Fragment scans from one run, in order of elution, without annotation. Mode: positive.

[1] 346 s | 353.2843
(132.089 26)
(214.002 32)
(295.295 29)
(302.329 32)
(305.133 26)
(321.320 34)
(331.302 163)
(332.314 34)
(351.250 45)
(353.286 999)

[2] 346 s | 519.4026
(237.146 142)
(239.162 966)
(240.165 170)
(303.230 164)
(304.228 37)
(377.266 150)
(378.263 40)
(503.397 45)
(517.391 227)
(519.403 999)

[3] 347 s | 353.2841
(117.072 79)
(124.120 54)
(194.992 50)
(251.269 71)
(278.063 79)
(313.288 108)
(331.301 131)
(339.223 116)
(351.013 75)
(353.280 999)

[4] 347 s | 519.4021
(239.162 999)
(240.162 129)
(303.231 139)
(304.234 51)
(377.273 37)
(517.325 35)
(517.388 134)
(519.402 868)

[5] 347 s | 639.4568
(359.217 248)
(360.220 56)
(361.234 40)
(449.303 41)
(636.425 58)
(636.470 40)
(637.398 42)
(637.448 111)
(637.524 41)
(639.457 999)

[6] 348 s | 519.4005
(239.161 991)
(240.167 157)
(295.222 39)
(303.230 210)
(304.233 39)
(517.385 158)
(519.402 999)

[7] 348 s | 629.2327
(241.096 136)
(331.104 999)
(332.105 150)
(343.104 292)
(356.069 113)
(391.314 124)
(451.374 136)
(627.271 144)
(627.416 147)
(629.234 427)

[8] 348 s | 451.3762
(145.062 94)
(235.133 86)
(237.229 125)
(246.223 86)
(294.170 86)
(391.373 86)
(436.374 97)
(449.292 102)
(449.358 149)
(451.378 999)

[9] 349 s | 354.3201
(75.029 123)
(77.006 107)
(117.074 128)
(121.072 110)
(209.192 141)
(295.278 154)
(313.296 243)
(314.284 112)
(331.299 999)
(332.308 261)

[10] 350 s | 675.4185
(239.908 97)
(288.844 95)
(361.234 427)
(362.233 207)
(397.207 95)
(582.932 125)
(639.456 999)
(640.458 473)
(641.474 179)
(673.459 110)

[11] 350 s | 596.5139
(185.118 384)
(281.241 340)
(391.353 340)
(405.373 785)
(435.344 750)
(559.478 723)
(561.484 343)
(577.486 999)
(593.472 387)
(594.483 354)

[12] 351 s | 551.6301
(138.134 103)
(213.037 112)
(295.921 114)
(473.083 105)
(513.415 108)
(515.450 110)
(531.464 117)
(533.461 139)
(548.419 170)
(551.630 999)

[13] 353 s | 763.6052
(184.074 384)
(377.307 78)
(388.862 76)
(393.299 999)
(394.305 615)
(459.341 93)
(480.225 70)
(507.059 67)
(538.252 85)
(691.381 104)

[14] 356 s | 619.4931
(269.933 28)
(337.238 58)
(339.249 345)
(340.251 28)
(413.970 28)
(477.991 31)
(540.005 121)
(558.017 35)
(617.475 296)
(619.492 999)

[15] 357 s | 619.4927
(331.949 18)
(337.235 36)
(339.250 196)
(455.986 23)
(540.004 67)
(541.007 18)
(558.019 30)
(616.469 42)
(617.476 201)
(619.491 999)

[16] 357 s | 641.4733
(172.987 54)
(312.294 54)
(333.095 75)
(361.234 586)
(362.227 83)
(420.338 59)
(638.606 59)
(639.419 67)
(639.463 268)
(641.475 999)

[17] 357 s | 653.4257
(343.224 145)
(371.180 241)
(373.190 302)
(375.188 263)
(389.194 145)
(390.186 179)
(391.195 999)
(393.196 245)
(619.443 147)
(653.425 263)

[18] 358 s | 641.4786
(184.891 117)
(230.985 86)
(274.097 104)
(361.231 833)
(362.238 96)
(401.129 94)
(579.983 86)
(639.400 200)
(639.457 172)
(641.472 999)

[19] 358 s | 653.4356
(227.041 116)
(318.218 130)
(371.171 192)
(373.183 384)
(376.188 122)
(391.199 999)
(392.199 254)
(393.185 241)
(435.135 152)
(650.652 130)

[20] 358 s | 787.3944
(184.074 652)
(615.466 169)
(617.480 107)
(619.409 247)
(619.489 999)
(620.499 339)
(621.485 103)
(717.928 88)
(784.585 135)
(785.523 101)

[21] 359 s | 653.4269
(113.146 171)
(216.017 147)
(281.239 171)
(371.170 394)
(373.192 330)
(391.201 999)
(392.200 351)
(393.200 419)
(394.196 195)
(653.434 538)

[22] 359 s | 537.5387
(281.290 97)
(282.278 999)
(283.283 147)
(299.306 390)
(300.303 131)
(397.311 100)
(497.192 83)
(497.317 87)
(535.288 89)
(537.536 261)

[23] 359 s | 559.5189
(255.876 72)
(307.264 115)
(417.368 75)
(419.405 61)
(452.692 66)
(539.436 65)
(540.387 75)
(556.157 63)
(557.464 61)
(559.516 999)

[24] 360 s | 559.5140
(100.119 45)
(153.089 46)
(284.807 46)
(287.238 45)
(379.324 50)
(537.318 49)
(543.478 129)
(556.405 58)
(557.432 45)
(559.515 999)

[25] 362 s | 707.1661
(223.065 48)
(268.000 33)
(269.986 30)
(373.096 53)
(430.095 30)
(445.127 32)
(461.007 29)
(665.456 32)
(667.140 29)
(707.172 999)

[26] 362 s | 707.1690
(286.002 22)
(355.074 27)
(356.067 37)
(371.098 31)
(373.103 23)
(374.100 35)
(431.081 24)
(447.117 36)
(705.225 20)
(707.169 999)

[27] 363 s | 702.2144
(223.063 726)
(299.062 438)
(355.069 965)
(357.074 237)
(371.101 999)
(372.097 460)
(373.086 224)
(429.083 420)
(445.121 255)
(446.123 288)

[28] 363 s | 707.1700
(207.037 25)
(299.063 28)
(355.073 25)
(356.069 42)
(357.066 25)
(373.097 27)
(374.104 25)
(431.082 25)
(705.517 24)
(707.170 999)

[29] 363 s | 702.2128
(223.065 429)
(297.083 426)
(355.069 999)
(356.066 464)
(357.065 218)
(359.025 355)
(371.100 994)
(372.097 218)
(429.093 533)
(445.125 928)

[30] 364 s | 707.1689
(95.087 51)
(137.106 61)
(371.852 59)
(372.092 91)
(374.108 65)
(446.683 58)
(448.152 55)
(650.409 55)
(663.449 87)
(707.169 999)

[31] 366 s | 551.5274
(192.958 452)
(249.058 410)
(283.275 505)
(295.277 379)
(296.260 883)
(299.067 400)
(299.305 778)
(300.314 379)
(535.474 999)
(551.523 515)

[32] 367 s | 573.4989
(165.924 79)
(191.034 113)
(244.845 76)
(497.554 98)
(524.421 98)
(559.471 227)
(571.214 83)
(571.380 81)
(571.451 257)
(573.500 999)

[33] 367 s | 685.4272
(175.041 137)
(192.902 95)
(223.061 180)
(253.136 108)
(267.120 108)
(350.792 114)
(365.153 127)
(400.709 98)
(426.991 98)
(685.431 999)

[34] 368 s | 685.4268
(218.926 799)
(301.103 724)
(307.994 899)
(316.771 999)
(381.151 749)
(453.739 849)
(487.330 999)
(559.511 724)
(672.170 724)
(683.439 824)

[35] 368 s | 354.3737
(83.088 47)
(284.298 77)
(312.934 51)
(313.313 50)
(318.315 42)
(331.909 49)
(335.331 56)
(349.713 49)
(352.363 82)
(354.372 999)

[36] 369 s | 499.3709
(165.054 117)
(198.865 88)
(209.224 124)
(225.223 117)
(314.753 94)
(382.751 130)
(441.365 124)
(496.572 101)
(497.271 176)
(499.370 999)

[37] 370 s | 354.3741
(98.068 131)
(188.999 76)
(223.095 95)
(226.229 108)
(265.144 108)
(284.290 145)
(293.206 122)
(312.133 66)
(352.362 69)
(354.371 999)

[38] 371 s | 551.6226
(183.099 653)
(221.158 815)
(228.239 653)
(239.025 632)
(257.955 999)
(298.337 714)
(430.720 795)
(457.373 734)
(537.486 632)
(549.443 734)

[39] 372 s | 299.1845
(90.977 606)
(124.081 999)
(211.060 727)
(235.894 727)
(257.912 878)
(285.119 878)

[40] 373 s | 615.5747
(240.122 113)
(309.322 144)
(335.151 101)
(337.167 101)
(390.972 116)
(438.195 113)
(559.520 174)
(565.820 104)
(578.363 144)
(615.579 999)

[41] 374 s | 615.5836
(173.138 113)
(251.131 115)
(256.822 180)
(483.985 135)
(489.406 115)
(499.939 115)
(559.522 132)
(560.506 121)
(577.457 177)
(615.579 999)

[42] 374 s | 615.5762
(262.818 86)
(297.088 75)
(319.229 80)
(337.167 132)
(408.822 82)
(484.375 115)
(526.459 80)
(559.530 101)
(613.431 96)
(615.581 999)

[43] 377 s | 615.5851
(190.901 78)
(254.819 80)
(256.837 97)
(285.004 69)
(296.880 67)
(299.055 65)
(304.150 82)
(458.332 74)
(540.718 69)
(615.580 999)

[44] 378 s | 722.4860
(383.133 43)
(439.196 50)
(496.275 100)
(551.329 100)
(607.398 89)
(663.458 183)
(664.470 62)
(665.472 57)
(685.434 999)
(686.432 320)

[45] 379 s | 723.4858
(495.265 54)
(551.333 66)
(552.330 30)
(607.397 44)
(608.393 49)
(663.458 148)
(664.453 88)
(685.437 999)
(686.441 368)
(687.440 35)

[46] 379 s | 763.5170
(101.070 999)
(361.270 116)
(396.842 93)
(412.912 148)
(425.104 122)
(432.777 106)
(620.517 106)
(664.387 126)
(686.454 116)
(760.377 97)

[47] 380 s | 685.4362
(429.889 7)
(685.436 999)

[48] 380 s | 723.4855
(551.333 79)
(607.389 60)
(608.394 31)
(663.460 87)
(664.456 107)
(685.435 999)
(686.443 314)
(687.445 56)

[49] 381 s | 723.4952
(495.264 36)
(551.332 69)
(607.399 42)
(608.395 33)
(663.453 162)
(664.453 72)
(685.438 999)
(686.441 437)
(687.440 46)

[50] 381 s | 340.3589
(109.100 461)
(122.105 551)
(125.100 410)
(135.116 756)
(142.989 423)
(156.141 461)
(184.886 461)
(228.228 513)
(257.270 487)
(338.341 999)

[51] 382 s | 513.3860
(123.056 136)
(178.872 113)
(228.799 113)
(256.260 107)
(320.858 98)
(377.310 122)
(390.991 107)
(474.472 104)
(489.802 107)
(513.393 999)

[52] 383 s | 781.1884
(124.085 64)
(223.061 90)
(225.046 50)
(297.080 54)
(356.078 44)
(357.069 51)
(371.102 95)
(372.107 76)
(373.102 47)
(781.187 999)

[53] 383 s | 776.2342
(223.061 514)
(281.054 400)
(297.085 332)
(299.060 311)
(355.069 546)
(356.068 423)
(371.104 999)
(372.102 567)
(373.099 294)
(429.089 306)

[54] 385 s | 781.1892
(300.062 75)
(355.067 115)
(372.100 86)
(373.097 105)
(374.102 79)
(431.080 82)
(445.119 88)
(446.118 67)
(447.111 102)
(781.186 999)

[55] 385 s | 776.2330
(167.058 373)
(223.064 455)
(266.995 335)
(299.069 469)
(355.069 910)
(359.022 547)
(371.104 999)
(372.099 612)
(429.090 438)
(446.120 349)

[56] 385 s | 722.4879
(439.204 45)
(495.266 67)
(551.329 244)
(607.382 130)
(607.424 47)
(663.448 265)
(664.458 229)
(665.461 52)
(685.437 999)
(686.435 251)

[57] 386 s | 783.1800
(124.088 175)
(155.107 96)
(225.176 101)
(352.797 108)
(430.095 113)
(455.149 91)
(619.481 134)
(781.090 122)
(781.194 999)
(783.189 721)

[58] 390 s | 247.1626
(80.951 128)
(124.088 999)
(125.092 128)
(143.998 57)
(164.966 48)
(165.119 45)
(187.080 40)
(189.115 101)

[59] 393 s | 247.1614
(80.950 168)
(83.061 49)
(124.087 999)
(125.090 173)
(148.085 56)
(189.114 45)
(206.137 42)
(247.164 236)

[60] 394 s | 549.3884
(136.049 392)
(146.996 382)
(190.908 392)
(227.974 372)
(299.274 343)
(381.890 353)
(521.787 372)
(547.313 382)
(547.419 382)
(549.381 999)

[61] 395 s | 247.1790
(80.950 113)
(123.916 42)
(123.991 57)
(124.086 999)
(125.087 66)
(148.083 55)
(165.113 101)
(188.120 51)

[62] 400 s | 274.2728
(107.966 999)
(138.905 817)
(216.164 999)
(256.255 999)

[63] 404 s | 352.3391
(82.946 211)
(83.085 92)
(99.062 101)
(147.003 122)
(329.325 999)
(330.264 119)
(330.323 333)
(347.336 122)
(350.191 95)
(352.339 455)

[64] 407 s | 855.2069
(286.009 57)
(299.066 60)
(355.061 117)
(371.106 80)
(372.103 97)
(373.101 59)
(429.094 58)
(447.124 80)
(679.297 43)
(855.206 999)

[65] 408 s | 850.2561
(281.061 252)
(297.077 300)
(299.063 294)
(355.072 512)
(356.068 340)
(371.100 999)
(372.101 314)
(429.089 450)
(445.118 260)
(447.109 246)

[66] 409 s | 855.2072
(301.062 86)
(355.074 119)
(356.079 102)
(357.069 68)
(371.108 92)
(372.105 92)
(430.088 93)
(445.136 83)
(447.120 132)
(855.206 999)

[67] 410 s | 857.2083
(80.950 75)
(171.996 100)
(184.884 75)
(229.160 80)
(255.939 98)
(521.639 77)
(692.755 80)
(742.496 82)
(855.212 999)
(857.197 541)

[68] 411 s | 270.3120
(82.935 54)
(139.040 78)
(156.961 85)
(212.111 67)
(213.005 72)
(270.315 999)

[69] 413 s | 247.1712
(80.949 244)
(116.969 37)
(124.087 999)
(125.092 145)
(148.088 153)
(181.977 42)
(189.114 40)
(206.155 74)
(247.171 222)

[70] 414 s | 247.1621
(80.949 108)
(90.977 47)
(124.086 999)
(125.090 220)
(129.941 45)
(148.085 58)
(165.110 89)
(189.119 39)
(194.869 42)
(207.146 50)

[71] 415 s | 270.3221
(150.092 964)
(184.208 999)
(186.208 642)
(189.976 964)

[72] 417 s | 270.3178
(80.948 56)
(112.119 38)
(114.135 34)
(132.986 56)
(186.223 220)
(210.060 76)
(212.033 66)
(251.313 52)
(270.316 999)

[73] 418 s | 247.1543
(80.053 33)
(80.945 45)
(124.087 999)
(125.090 109)
(135.975 40)
(191.031 58)
(194.872 36)
(200.861 40)
(237.897 36)

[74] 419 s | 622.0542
(206.892 113)
(208.889 97)
(298.208 104)
(383.002 104)
(455.985 191)
(475.996 254)
(477.995 113)
(540.008 999)
(558.029 108)
(561.540 99)

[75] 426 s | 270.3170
(124.087 84)
(133.979 65)
(134.972 54)
(158.010 41)
(164.917 58)
(184.981 100)
(212.998 74)
(214.118 67)
(233.080 78)
(270.315 999)

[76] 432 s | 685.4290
(196.860 67)
(216.920 103)
(218.922 79)
(282.910 67)
(337.921 97)
(416.310 71)
(505.739 79)
(642.728 69)
(683.429 105)
(685.437 999)

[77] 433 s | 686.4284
(90.978 682)
(206.891 849)
(256.130 633)
(277.918 666)
(280.837 999)
(340.967 716)
(341.015 949)
(372.002 649)
(515.021 965)
(684.226 866)

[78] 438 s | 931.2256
(268.853 173)
(355.083 197)
(366.993 160)
(446.126 136)
(447.116 210)
(575.031 168)
(890.630 140)
(929.128 156)
(929.228 999)
(931.224 604)

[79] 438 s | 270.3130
(80.947 257)
(135.006 699)
(186.225 999)
(189.109 414)
(212.005 542)
(224.056 328)
(254.249 300)

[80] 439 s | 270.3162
(100.117 114)
(129.991 54)
(139.109 41)
(270.314 999)

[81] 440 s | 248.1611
(80.949 119)
(83.063 70)
(124.087 999)
(125.087 54)
(148.081 89)
(189.117 95)
(206.140 70)

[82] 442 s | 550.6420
(142.943 796)
(200.862 559)
(211.967 609)
(232.896 644)
(265.108 576)
(298.344 999)
(299.351 796)
(369.196 542)
(421.404 525)
(439.985 677)

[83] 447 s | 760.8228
(158.964 298)
(216.922 374)
(218.926 172)
(226.950 999)
(352.892 139)
(362.926 155)
(420.887 139)
(692.889 162)
(714.291 162)
(758.667 126)

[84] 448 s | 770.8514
(158.963 237)
(164.921 65)
(184.892 60)
(217.107 65)
(218.922 61)
(226.952 999)
(362.922 194)
(430.913 170)
(498.915 61)
(566.889 118)

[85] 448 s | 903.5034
(158.964 306)
(203.050 133)
(226.950 999)
(283.020 179)
(286.992 685)
(294.939 152)
(362.931 156)
(430.903 106)
(634.886 150)
(903.494 399)

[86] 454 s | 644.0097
(254.959 61)
(371.193 165)
(409.234 79)
(481.083 73)
(493.826 130)
(553.207 61)
(568.165 73)
(569.619 77)
(571.194 90)
(644.011 999)

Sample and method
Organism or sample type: Homo sapiens
Acquired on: maXis
Title: DrugMetabolism
